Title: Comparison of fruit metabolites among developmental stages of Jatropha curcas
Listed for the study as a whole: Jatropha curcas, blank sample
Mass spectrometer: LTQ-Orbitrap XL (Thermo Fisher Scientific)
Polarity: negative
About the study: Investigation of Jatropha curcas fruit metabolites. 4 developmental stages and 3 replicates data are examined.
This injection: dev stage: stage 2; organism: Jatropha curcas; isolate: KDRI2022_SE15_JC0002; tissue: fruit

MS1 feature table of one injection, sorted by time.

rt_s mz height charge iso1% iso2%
960 187.061 1.3e5 - - -
962 112.985 1.3e5 - - -
962 511.071 1.0e5 - - -
964 508.178 4.2e5 1 23 -
964 413.165 1.9e5 - - -
964 847.082 1.4e5 1 65 -
966 645.128 8.1e5 1 24 -
968 325.055 3.7e5 - - -
968 346.161 1.7e5 - - -
969 316.150 1.1e5 - - -
971 351.128 5.1e5 1 14 -
973 305.066 4.3e5 1 15 -
973 443.250 1.7e5 - - -
973 351.071 1.1e5 - - -
975 299.076 4.0e5 - - -
976 335.004 5.8e5 1 18 -
978 307.009 3.3e5 1 15 -
978 229.155 1.4e5 - - -
980 739.186 4.7e5 1 40 -
980 843.181 2.2e5 1 34 -
980 1025.072 1.1e5 - - -
982 519.053 8.6e5 1 22 34
982 445.192 1.2e5 - - -
982 663.131 1.0e5 - - -
983 832.185 8.7e5 1 44 11
983 546.072 4.9e5 1 20 -
983 573.072 1.3e5 - - -
983 371.097 1.2e5 - - -
983 819.092 1.1e5 - - -
983 472.157 1.0e5 - - -
983 1313.120 1.0e5 1 66 -
985 703.046 5.1e5 1 31 63
985 617.098 1.4e5 - - -
985 483.061 1.1e5 - - -
985 529.082 1.0e5 - - -
985 407.069 9.9e4 - - -
987 251.103 1.8e5 - - -
987 483.065 1.6e5 - - -
988 208.054 2.6e5 - - -
990 625.233 1.9e5 - - -
990 597.144 1.5e5 1 37 -
990 570.276 1.0e5 - - -
992 302.171 2.7e5 - - -
992 544.297 1.4e5 - - -
992 278.114 1.0e5 - - -
994 299.076 1.7e5 - - -
994 1449.789 1.6e5 - - -
994 497.128 1.1e5 - - -
995 252.051 1.5e5 - - -
995 189.040 1.3e5 - - -
995 322.122 1.0e5 - - -
997 555.154 3.2e5 1 34 -
997 803.092 1.7e5 1 32 -
997 426.014 1.5e5 - - -
997 208.063 1.2e5 - - -
997 428.011 1.0e5 - - -
997 160.040 1.0e5 - - -
999 647.123 6.4e5 1 27 -
999 679.076 2.2e5 1 25 -
999 411.126 1.6e5 - - -
999 557.207 1.1e5 - - -
1001 413.165 7.2e5 1 14 -
1001 983.061 4.7e5 1 47 14
1001 957.082 1.5e5 1 54 -
1002 191.056 8.4e5 1 7 -
1002 179.035 3.7e5 - - -
1002 707.180 2.1e5 - - -
1002 310.092 1.8e5 - - -
1002 1147.689 1.4e5 - - -
1004 538.185 2.4e5 1 23 -
1004 899.222 1.7e5 1 39 -
1006 569.073 2.6e5 - - -
1006 225.064 1.5e5 - - -
1006 1319.646 1.4e5 - - -
1006 1321.646 1.1e5 - - -
1006 740.842 1.1e5 - - -
1006 963.499 1.0e5 - - -
1008 445.229 2.4e5 - - -
1008 350.047 1.2e5 - - -
1010 393.140 4.0e5 1 15 -
1010 287.026 2.9e5 - - -
1010 272.077 2.2e5 - - -
1010 1025.071 2.1e5 1 49 -
1010 227.055 1.5e5 - - -
1011 639.118 2.4e5 1 33 -
1013 831.087 3.1e5 1 39 12
1013 442.091 3.1e5 - - -
1013 399.028 2.5e5 2 58 -
1013 759.197 1.6e5 1 38 -
1015 145.050 3.9e5 - - -
1015 965.088 9.9e4 - - -
1017 627.154 7.9e5 1 29 -
1017 519.053 1.2e5 - - -
1017 529.167 1.0e5 - - -
1018 570.067 6.3e5 - - -
1018 737.082 1.9e5 2 77 -
1018 625.102 1.4e5 - - -
1018 414.139 1.1e5 - - -
1020 323.134 3.9e5 - - -
1020 861.061 2.1e5 1 35 -
